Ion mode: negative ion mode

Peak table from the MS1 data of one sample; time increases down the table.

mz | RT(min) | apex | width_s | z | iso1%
600.009 | 1.61 | 7.1e0 | 3 | - | -
1226.979 | 1.62 | 2.6e1 | 5 | - | -
101.025 | 1.62 | 1.8e1 | 4 | - | -
359.383 | 1.62 | 1.5e1 | 3 | - | -
1228.973 | 1.62 | 1.2e1 | 4 | - | -
359.227 | 1.62 | 3.3e1 | 11 | - | -
836.952 | 1.62 | 2.8e1 | 5 | - | -
509.908 | 1.62 | 2.4e1 | 5 | - | -
330.974 | 1.62 | 1.6e1 | 7 | - | -
1136.018 | 1.63 | 5.7e1 | 13 | - | -
774.963 | 1.63 | 4.0e1 | 6 | - | -
346.816 | 1.63 | 3.1e1 | 6 | - | -
168.888 | 1.63 | 2.2e1 | 2 | - | -
228.019 | 1.63 | 1.6e1 | 5 | - | -
330.987 | 1.63 | 1.3e1 | 9 | - | -
138.966 | 1.63 | 7.8e0 | 7 | - | -
608.913 | 1.64 | 3.1e1 | 5 | - | -
1526.985 | 1.64 | 3.0e1 | 6 | - | -
760.978 | 1.64 | 2.5e1 | 2 | - | -
1210.968 | 1.64 | 1.2e1 | 5 | - | -
1381.168 | 1.64 | 1.1e1 | 3 | - | -
475.939 | 1.65 | 3.9e1 | 9 | - | -
1459.093 | 1.65 | 2.2e1 | 5 | - | -
851.927 | 1.66 | 3.1e1 | 5 | - | -
1526.008 | 1.66 | 2.6e1 | 7 | - | -
1127.017 | 1.66 | 2.5e1 | 4 | - | -
762.125 | 1.66 | 2.0e1 | 3 | - | -
807.908 | 1.66 | 1.9e1 | 4 | - | -
134.974 | 1.66 | 1.9e1 | 14 | - | -
744.029 | 1.66 | 1.7e1 | 6 | - | -
838.961 | 1.66 | 1.7e1 | 6 | - | -
292.981 | 1.66 | 1.3e1 | 4 | - | -
850.940 | 1.67 | 6.0e1 | 5 | - | -
1115.047 | 1.67 | 4.5e1 | 10 | 1 | 95
475.943 | 1.67 | 4.1e1 | 8 | - | -
485.914 | 1.67 | 2.0e1 | 6 | - | -
179.879 | 1.67 | 1.9e1 | 3 | - | -
484.903 | 1.67 | 1.1e1 | 4 | - | -
179.996 | 1.67 | 4.9e1 | 15 | - | -
520.078 | 1.67 | 4.6e1 | 10 | - | -
1098.074 | 1.67 | 4.5e1 | 7 | - | -
661.065 | 1.67 | 3.8e1 | 8 | - | -
1142.016 | 1.67 | 3.2e1 | 7 | - | -
1250.199 | 1.67 | 2.1e1 | 3 | 1 | 68
128.933 | 1.67 | 1.6e1 | 5 | - | -
1143.999 | 1.67 | 1.5e1 | 5 | - | -
250.845 | 1.67 | 1.4e1 | 7 | - | -
105.958 | 1.67 | 1.2e1 | 10 | - | -
511.897 | 1.67 | 1.0e1 | 5 | - | -
822.981 | 1.67 | 7.1e0 | 5 | - | -
1135.997 | 1.68 | 5.4e1 | 4 | - | -
836.968 | 1.68 | 4.1e1 | 4 | - | -
517.938 | 1.68 | 3.5e1 | 3 | - | -
799.001 | 1.68 | 3.1e1 | 7 | - | -
1530.987 | 1.68 | 1.9e1 | 4 | - | -
892.172 | 1.68 | 1.4e1 | 9 | - | -
762.985 | 1.68 | 1.3e1 | 4 | - | -
1117.091 | 1.68 | 1.1e1 | 5 | - | -
1511.997 | 1.68 | 1.1e1 | 4 | - | -
490.888 | 1.68 | 1.1e1 | 4 | - | -
404.044 | 1.68 | 8.7e0 | 5 | - | -
195.973 | 1.69 | 5.5e1 | 12 | - | -
260.018 | 1.69 | 3.5e1 | 3 | - | -
820.977 | 1.69 | 1.5e1 | 3 | - | -
340.014 | 1.69 | 1.1e1 | 5 | - | -
849.936 | 1.70 | 5.3e1 | 4 | - | -
1128.012 | 1.70 | 4.3e1 | 6 | - | -
145.050 | 1.70 | 3.1e1 | 7 | - | -
359.771 | 1.70 | 2.8e1 | 6 | - | -
852.938 | 1.70 | 2.5e1 | 4 | - | -
455.989 | 1.70 | 2.3e1 | 8 | - | -
168.887 | 1.70 | 2.2e1 | 6 | - | -
1141.014 | 1.70 | 2.1e1 | 5 | - | -
163.058 | 1.70 | 1.8e1 | 4 | - | -
1156.012 | 1.70 | 1.4e1 | 4 | - | -
1587.044 | 1.70 | 7.1e0 | 6 | - | -
527.965 | 1.71 | 6.0e1 | 8 | - | -
1139.027 | 1.71 | 3.2e1 | 3 | - | -
101.021 | 1.71 | 1.8e1 | 7 | - | -
691.998 | 1.72 | 4.9e1 | 3 | - | -
774.982 | 1.72 | 3.9e1 | 8 | - | -
778.978 | 1.72 | 3.1e1 | 14 | - | -
483.911 | 1.72 | 1.6e1 | 4 | - | -
327.803 | 1.72 | 9.1e0 | 3 | - | -
115.917 | 1.72 | 6.1e0 | 5 | - | -
168.890 | 1.73 | 2.0e1 | 4 | - | -
660.796 | 1.73 | 1.2e1 | 4 | - | -
360.703 | 1.73 | 1.2e1 | 3 | - | -
279.920 | 1.73 | 1.3e1 | 4 | - | -
119.034 | 1.73 | 9.1e0 | 6 | - | -
128.033 | 1.74 | 4.3e1 | 6 | - | -
410.939 | 1.74 | 4.1e1 | 10 | - | -
1137.028 | 1.74 | 1.9e1 | 3 | - | -
388.033 | 1.75 | 4.3e1 | 5 | - | -
428.949 | 1.75 | 4.1e1 | 7 | - | -
266.891 | 1.75 | 3.7e1 | 5 | - | -
457.939 | 1.75 | 2.8e1 | 7 | - | -
493.944 | 1.75 | 2.1e1 | 4 | - | -
529.959 | 1.75 | 1.7e1 | 3 | - | -
226.875 | 1.75 | 1.7e1 | 3 | - | -
540.046 | 1.76 | 2.7e1 | 6 | - | -
1075.307 | 1.78 | 1.3e1 | 3 | - | -
341.106 | 1.80 | 2.0e1 | 3 | - | -
102.055 | 1.81 | 1.2e1 | 3 | - | -
116.926 | 1.83 | 1.7e1 | 6 | - | -
183.014 | 1.83 | 1.4e1 | 10 | - | -
587.170 | 1.83 | 1.3e1 | 3 | - | -
775.193 | 1.83 | 1.0e1 | 4 | - | -
111.010 | 1.84 | 1.0e1 | 6 | - | -
179.056 | 1.84 | 9.1e0 | 5 | - | -
1208.352 | 1.84 | 4.9e0 | 4 | - | -
936.301 | 1.85 | 1.9e1 | 5 | - | -
1097.351 | 1.85 | 1.7e1 | 7 | - | -
629.183 | 1.85 | 1.5e1 | 6 | - | -
1294.354 | 1.85 | 9.1e0 | 4 | - | -
1241.380 | 1.86 | 1.7e1 | 4 | - | -
773.224 | 1.86 | 1.4e1 | 3 | - | -
117.930 | 1.87 | 5.1e0 | 4 | - | -
272.089 | 1.88 | 1.5e1 | 4 | - | -
937.286 | 1.88 | 1.0e1 | 5 | - | -
709.109 | 1.89 | 4.8e1 | 4 | 1 | 21
427.144 | 1.89 | 3.5e1 | 3 | - | -
309.112 | 1.89 | 2.0e1 | 5 | - | -
309.118 | 1.89 | 3.1e1 | 6 | - | -
669.685 | 1.89 | 1.3e1 | 3 | - | -
863.195 | 1.89 | 1.0e1 | 6 | - | -
631.162 | 1.90 | 5.3e1 | 5 | - | -
150.042 | 1.90 | 3.9e1 | 3 | - | -
791.239 | 1.90 | 2.3e1 | 8 | - | -
341.113 | 1.90 | 1.7e1 | 5 | - | -
673.055 | 1.90 | 1.6e1 | 3 | - | -
895.246 | 1.90 | 1.5e1 | 3 | - | -
806.221 | 1.90 | 6.1e0 | 4 | - | -
809.232 | 1.91 | 3.8e1 | 3 | - | -
117.021 | 1.91 | 2.0e1 | 3 | - | -
119.051 | 1.91 | 9.2e0 | 3 | - | -
288.964 | 1.91 | 7.1e0 | 2 | - | -
172.955 | 1.92 | 1.6e1 | 3 | - | -
482.096 | 1.92 | 1.1e1 | 6 | - | -
101.021 | 1.93 | 7.1e0 | 3 | - | -
116.931 | 1.94 | 1.7e1 | 16 | - | -
779.227 | 1.94 | 1.6e1 | 2 | - | -
740.239 | 1.94 | 8.2e0 | 4 | - | -
911.241 | 1.95 | 4.6e1 | 3 | - | -
649.104 | 1.96 | 2.0e1 | 3 | - | -
620.015 | 1.96 | 1.6e1 | 3 | - | -
178.050 | 1.98 | 1.8e1 | 2 | - | -
1403.424 | 1.98 | 1.6e1 | 6 | - | -
730.097 | 1.98 | 1.5e1 | 3 | - | -
1008.781 | 1.98 | 9.0e0 | 6 | - | -
128.031 | 1.99 | 1.0e1 | 2 | - | -
341.106 | 2.00 | 2.2e1 | 9 | - | -
1547.497 | 2.00 | 2.9e1 | 2 | - | -
1007.799 | 2.01 | 2.7e1 | 7 | - | -
113.023 | 2.01 | 2.0e1 | 13 | - | -
173.866 | 2.01 | 6.1e0 | 4 | - | -
1209.787 | 2.01 | 6.1e0 | 5 | - | -
112.985 | 2.01 | 4.1e0 | 6 | - | -
306.075 | 2.02 | 2.3e1 | 8 | - | -
1160.337 | 2.03 | 4.4e1 | 6 | 2 | 91
1008.278 | 2.03 | 2.1e1 | 4 | - | -
183.013 | 2.03 | 1.8e1 | 6 | - | -
178.044 | 2.03 | 7.1e0 | 6 | - | -
1160.860 | 2.04 | 4.4e1 | 6 | - | -
1079.820 | 2.04 | 1.0e1 | 4 | - | -
1162.365 | 2.04 | 8.1e0 | 6 | - | -
745.187 | 2.04 | 7.1e0 | 2 | - | -
161.044 | 2.05 | 4.8e1 | 18 | - | -
1313.399 | 2.05 | 3.3e1 | 3 | 2 | 118
133.048 | 2.05 | 2.6e1 | 3 | - | -
116.926 | 2.05 | 1.4e1 | 5 | - | -
855.249 | 2.05 | 8.1e0 | 3 | - | -
145.930 | 2.05 | 5.1e0 | 5 | - | -
686.176 | 2.05 | 2.5e1 | 4 | - | -
1315.400 | 2.05 | 9.1e0 | 4 | - | -
134.985 | 2.05 | 7.1e0 | 5 | - | -
114.055 | 2.06 | 1.2e1 | 3 | - | -
854.224 | 2.06 | 1.1e1 | 4 | - | -
926.753 | 2.06 | 9.1e0 | 8 | - | -
138.013 | 2.06 | 5.1e0 | 3 | - | -
1466.947 | 2.08 | 2.4e1 | 6 | 2 | 112
1281.369 | 2.08 | 5.1e0 | 5 | - | -
1240.857 | 2.08 | 5.1e0 | 4 | - | -
128.032 | 2.09 | 6.1e0 | 9 | - | -
1619.977 | 2.10 | 3.3e1 | 4 | - | -
1259.310 | 2.10 | 9.1e0 | 5 | - | -
479.037 | 2.10 | 9.0e0 | 4 | - | -
1006.301 | 2.10 | 7.1e0 | 3 | - | -
1493.376 | 2.10 | 6.1e0 | 5 | - | -
360.020 | 2.11 | 3.1e1 | 5 | - | -
1620.472 | 2.11 | 2.4e1 | 3 | - | -
1773.076 | 2.11 | 2.4e1 | 4 | - | -
1232.368 | 2.11 | 2.3e1 | 3 | 1 | 57
565.040 | 2.11 | 2.0e1 | 15 | - | -
1773.547 | 2.11 | 1.9e1 | 3 | 1 | 63
1775.062 | 2.11 | 6.1e0 | 4 | - | -
103.918 | 2.12 | 1.2e1 | 18 | - | -
101.019 | 2.12 | 5.1e0 | 4 | - | -
1385.404 | 2.13 | 3.2e1 | 6 | - | -
1323.398 | 2.13 | 2.1e1 | 5 | - | -
